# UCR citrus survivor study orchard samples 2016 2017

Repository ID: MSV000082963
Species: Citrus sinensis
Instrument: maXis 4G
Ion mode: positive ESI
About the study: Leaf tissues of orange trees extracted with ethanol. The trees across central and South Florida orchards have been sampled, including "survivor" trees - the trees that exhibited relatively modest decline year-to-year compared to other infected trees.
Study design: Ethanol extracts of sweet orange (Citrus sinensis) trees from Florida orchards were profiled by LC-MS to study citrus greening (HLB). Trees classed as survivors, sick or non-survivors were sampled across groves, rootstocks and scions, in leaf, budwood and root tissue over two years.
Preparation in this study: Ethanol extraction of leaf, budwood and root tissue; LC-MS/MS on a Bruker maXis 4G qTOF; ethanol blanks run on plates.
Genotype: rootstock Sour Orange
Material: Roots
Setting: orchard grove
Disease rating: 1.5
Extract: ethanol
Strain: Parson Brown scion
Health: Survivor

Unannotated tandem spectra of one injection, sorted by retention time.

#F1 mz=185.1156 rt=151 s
strong (>30%): 185.1169
medium (5-30%): 95.0902 114.9639 115.9820 156.9829 159.9701 163.0040 163.1179 170.0451 172.9689 174.9723 179.0425 182.2137
weak (<5%): 84.9587 125.9647 160.9739

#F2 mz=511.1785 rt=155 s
strong (>30%): 188.0719 242.1184 281.0814 425.1459 511.1818
medium (5-30%): 119.0863 122.0785 134.0623 159.0309 179.1407 207.1453 225.1495 228.1046 229.0924 245.0786 247.0961 260.1246 417.1012 426.1480 493.1396 508.1839 509.1798

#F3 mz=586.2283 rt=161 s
strong (>30%): 218.1197 380.1696 586.2300
medium (5-30%): 174.0924 175.0409 207.0645 208.0691 329.0479 381.1714
weak (<5%): 147.0495 173.0851 186.0923 219.1234 336.1459 345.2499 380.0861 382.1648

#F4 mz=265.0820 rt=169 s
strong (>30%): 203.0240 207.0653 256.0594
medium (5-30%): 95.0763 119.0532 124.9916 141.0687 143.0021 159.0022 161.0132 175.0450 177.0122 177.0521 187.0691 189.0878 196.0770 206.0246 219.0073 222.0423 231.0495 237.0276 245.0385

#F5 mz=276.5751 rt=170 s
strong (>30%): 175.0408 203.0242 207.0667 222.0472 256.0616 265.0724
medium (5-30%): 119.0506 124.9915 143.0019 147.0437 161.0123 176.0403 177.0074 179.0244 185.0153 204.0334 219.0183 221.0333 231.0539 237.0324 256.0262 263.0508

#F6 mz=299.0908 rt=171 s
strong (>30%): 256.0583 299.0925
medium (5-30%): 119.0494 134.9959 161.0152 175.0353 186.0553 191.0508 203.0297 207.0683 213.0521 221.0320 227.0291 230.0417 231.1095 243.0621 244.0688 256.2961 265.0697 270.0311 274.0947 291.1158

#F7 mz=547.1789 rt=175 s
strong (>30%): 547.1780
medium (5-30%): 127.0401 133.0645 134.0599 147.0477 205.0509 206.0900 223.0964 232.0967 276.1186 299.0891 317.0930 352.1147 390.1235 431.0902 438.1619 441.2202 443.0913 544.1910 544.2263 545.0082 545.1572

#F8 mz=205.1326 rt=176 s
strong (>30%): 205.1326
medium (5-30%): 117.9846 119.0465 167.0384 168.9225 170.9707 176.0721 178.1200 179.0644 184.0769 190.9801 195.0484
weak (<5%): 75.1019 131.0492 131.9706 163.0219 173.0126

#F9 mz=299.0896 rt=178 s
strong (>30%): 299.0918
medium (5-30%): 228.0667 231.0997 269.0719
weak (<5%): 119.0915 143.0016 174.9682 199.1369 203.1703 207.0372 233.0328 248.9377 256.1320 256.2682 259.0970 265.0508 268.0620 270.2537 271.0854 276.9345 297.0764 297.0981

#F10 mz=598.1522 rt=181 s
strong (>30%): 207.0670 273.0582 337.1048 451.1087 580.1360
medium (5-30%): 85.0284 175.0439 177.0511 185.0451 197.0486 242.0339 243.0971 274.0665 275.0767 292.0575 299.0718 306.0757 338.1030 451.6577 581.1575 596.2075 598.1466

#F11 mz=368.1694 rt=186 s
strong (>30%): 350.1634 350.6567 359.1678 368.1664
medium (5-30%): 121.1007 159.0192 161.0154 175.0392 187.0487 189.0557 195.0201 206.0499 207.0647 219.0838 230.0994 237.0299 255.1102 282.0875 283.1066 317.1204 351.1128 359.6651

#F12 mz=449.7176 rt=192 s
strong (>30%): 273.0645 288.0877
medium (5-30%): 159.0930 176.0717 226.1201 274.0686 289.0919
weak (<5%): 104.0525 187.0859 448.1887
